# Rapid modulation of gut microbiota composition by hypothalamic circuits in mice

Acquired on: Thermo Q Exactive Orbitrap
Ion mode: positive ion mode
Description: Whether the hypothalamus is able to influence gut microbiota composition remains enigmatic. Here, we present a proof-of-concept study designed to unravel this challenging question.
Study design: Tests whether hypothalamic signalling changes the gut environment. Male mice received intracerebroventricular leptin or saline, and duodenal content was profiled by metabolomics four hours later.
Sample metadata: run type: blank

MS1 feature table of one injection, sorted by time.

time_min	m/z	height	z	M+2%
12.09	85.084	2.1e4	-	-
12.15	365.031	2.6e5	-	-
12.15	343.049	2.1e5	-	-
12.15	105.039	5.2e4	-	-
12.15	450.008	5.0e4	-	-
12.15	105.074	4.0e4	-	-
12.15	202.180	3.5e4	-	-
12.15	134.045	3.5e4	-	-
12.15	115.123	2.6e4	-	-
12.15	170.129	1.7e4	-	-
12.20	289.978	2.6e5	-	-
12.20	251.006	2.5e5	-	-
12.20	205.001	2.4e5	-	-
12.20	272.988	2.3e5	-	-
12.20	262.959	7.7e4	-	-
12.20	240.978	7.1e4	-	-
12.20	387.013	6.7e4	-	-
12.20	408.963	5.3e4	-	-
12.20	234.001	3.6e4	-	-
12.20	196.108	2.6e4	-	-
12.25	94.053	5.1e5	-	-
12.25	294.939	2.5e5	-	-
12.25	340.976	1.1e5	-	-
12.25	218.920	5.3e4	-	-
12.25	105.046	4.6e4	-	-
12.25	270.977	3.4e4	-	-
12.25	118.123	2.7e4	-	-
12.25	190.107	2.2e4	-	-
12.25	283.103	2.1e4	-	-
12.31	175.954	3.5e5	-	-
12.31	267.996	2.7e5	-	-
12.31	311.929	1.2e5	-	-
12.31	282.944	4.3e4	-	-
12.31	260.962	3.7e4	-	-
12.31	135.092	3.4e4	-	-
12.31	424.305	3.0e4	-	-
12.31	73.076	2.9e4	-	-
12.31	214.119	2.0e4	-	-
12.36	216.923	1.4e5	-	-
12.36	151.092	7.8e4	-	-
